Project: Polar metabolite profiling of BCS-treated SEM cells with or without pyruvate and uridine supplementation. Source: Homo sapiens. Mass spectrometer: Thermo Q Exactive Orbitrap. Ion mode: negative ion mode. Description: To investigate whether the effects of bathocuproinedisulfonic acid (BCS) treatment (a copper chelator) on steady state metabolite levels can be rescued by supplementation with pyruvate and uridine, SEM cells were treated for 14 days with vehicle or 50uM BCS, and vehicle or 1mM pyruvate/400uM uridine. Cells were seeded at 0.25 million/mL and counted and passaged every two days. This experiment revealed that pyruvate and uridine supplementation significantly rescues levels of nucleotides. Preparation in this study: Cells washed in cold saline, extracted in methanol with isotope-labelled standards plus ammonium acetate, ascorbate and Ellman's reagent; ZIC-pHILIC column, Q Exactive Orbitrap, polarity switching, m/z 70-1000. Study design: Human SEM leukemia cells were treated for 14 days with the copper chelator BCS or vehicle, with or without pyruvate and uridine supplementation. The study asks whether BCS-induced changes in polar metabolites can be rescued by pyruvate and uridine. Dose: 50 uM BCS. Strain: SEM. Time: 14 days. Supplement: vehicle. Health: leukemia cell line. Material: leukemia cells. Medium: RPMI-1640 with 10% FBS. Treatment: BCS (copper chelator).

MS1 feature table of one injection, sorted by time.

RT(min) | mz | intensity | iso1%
13.03 | 111.020 | 5.8e4 | -
13.05 | 312.849 | 6.3e4 | -
13.05 | 442.017 | 7.5e4 | -
13.08 | 189.004 | 1.1e6 | 6
13.08 | 242.873 | 3.5e5 | -
13.08 | 229.959 | 2.0e5 | -
13.08 | 313.997 | 6.0e4 | 28
13.13 | 315.849 | 7.2e4 | -
13.13 | 347.026 | 3.5e5 | 14
13.13 | 208.976 | 7.3e4 | -
13.18 | 121.029 | 8.0e5 | 7
13.18 | 133.087 | 8.8e4 | -
13.18 | 93.019 | 7.1e4 | -
13.18 | 167.038 | 6.0e4 | -
13.21 | 129.019 | 6.2e5 | -
13.21 | 171.066 | 1.4e5 | -
13.26 | 215.997 | 1.0e5 | -
13.34 | 136.965 | 6.3e4 | -
13.49 | 231.948 | 1.3e5 | -
13.49 | 112.999 | 6.3e4 | -
13.52 | 121.029 | 7.0e5 | -
13.55 | 80.965 | 4.4e5 | -
13.55 | 145.098 | 7.1e4 | -
13.57 | 129.019 | 6.4e5 | -
13.57 | 153.113 | 1.4e5 | -
13.60 | 345.058 | 1.6e5 | 19
13.65 | 110.025 | 2.6e5 | -
13.65 | 294.179 | 7.2e4 | -
13.65 | 502.013 | 7.1e4 | -
13.67 | 342.045 | 4.6e5 | 13
13.67 | 663.116 | 6.9e4 | 28
13.67 | 121.029 | 7.1e5 | -
13.67 | 240.051 | 3.0e5 | 14
13.67 | 112.988 | 2.2e5 | -
13.67 | 216.051 | 1.1e5 | -
13.67 | 364.027 | 1.1e5 | -
13.67 | 159.528 | 1.0e5 | -
13.67 | 444.943 | 8.2e4 | -
13.67 | 424.036 | 6.7e4 | 10
13.69 | 447.942 | 1.1e5 | 15
13.69 | 445.942 | 8.0e4 | -
13.69 | 441.943 | 7.9e4 | -
13.69 | 289.020 | 7.5e4 | -
13.86 | 121.029 | 7.4e5 | -
13.91 | 213.186 | 9.5e4 | -
13.98 | 129.019 | 6.8e5 | -
13.98 | 112.988 | 2.8e5 | -
14.04 | 71.014 | 1.4e5 | -
14.06 | 213.982 | 2.0e5 | -
14.06 | 174.108 | 1.7e5 | -
14.06 | 347.026 | 1.5e5 | 13
14.06 | 173.958 | 6.0e4 | -
14.06 | 86.025 | 5.7e4 | -
14.09 | 131.083 | 5.3e5 | 6
14.09 | 379.207 | 1.1e5 | -
14.09 | 156.078 | 5.7e4 | -
14.11 | 195.086 | 2.7e5 | 7
14.11 | 138.093 | 1.7e5 | -
14.11 | 369.199 | 1.4e5 | -
14.11 | 205.095 | 1.2e5 | -
14.11 | 178.060 | 9.5e4 | -
14.14 | 183.113 | 1.2e6 | -
14.14 | 237.124 | 1.3e5 | 21
14.14 | 235.079 | 7.9e4 | -
14.16 | 154.947 | 2.0e5 | -
14.16 | 232.925 | 1.0e5 | -
14.16 | 199.098 | 7.6e4 | -
14.16 | 182.109 | 5.9e4 | -
14.34 | 129.019 | 6.0e5 | -
14.37 | 121.029 | 7.6e5 | -
14.37 | 195.906 | 8.2e4 | -
14.37 | 93.019 | 6.4e4 | -
14.42 | 194.906 | 5.3e5 | -
14.42 | 116.928 | 4.1e5 | -
14.47 | 272.883 | 1.6e5 | -
14.53 | 254.982 | 3.6e5 | 8
14.53 | 93.001 | 9.4e4 | -
14.53 | 93.019 | 6.5e4 | -
14.60 | 281.249 | 1.6e5 | 22
14.60 | 279.233 | 7.0e4 | -
14.60 | 167.038 | 5.9e4 | -
14.73 | 93.019 | 6.3e4 | -
14.79 | 129.019 | 5.5e5 | -
14.79 | 80.965 | 3.5e5 | -
14.81 | 166.054 | 1.8e5 | -
14.81 | 258.921 | 1.1e5 | -
14.94 | 80.965 | 3.8e5 | -
14.99 | 254.982 | 1.1e5 | -
15.12 | 129.019 | 5.4e5 | -
15.12 | 238.892 | 9.6e4 | -
15.12 | 198.954 | 7.4e4 | -
15.20 | 121.029 | 6.8e5 | -
15.25 | 378.988 | 6.4e4 | 11
15.30 | 121.029 | 7.0e5 | -
15.30 | 80.965 | 3.6e5 | -
15.30 | 87.045 | 3.4e5 | -
15.30 | 113.061 | 7.7e4 | -
15.36 | 213.982 | 2.5e5 | 9
15.38 | 80.965 | 4.2e5 | -
15.38 | 214.000 | 8.2e4 | -
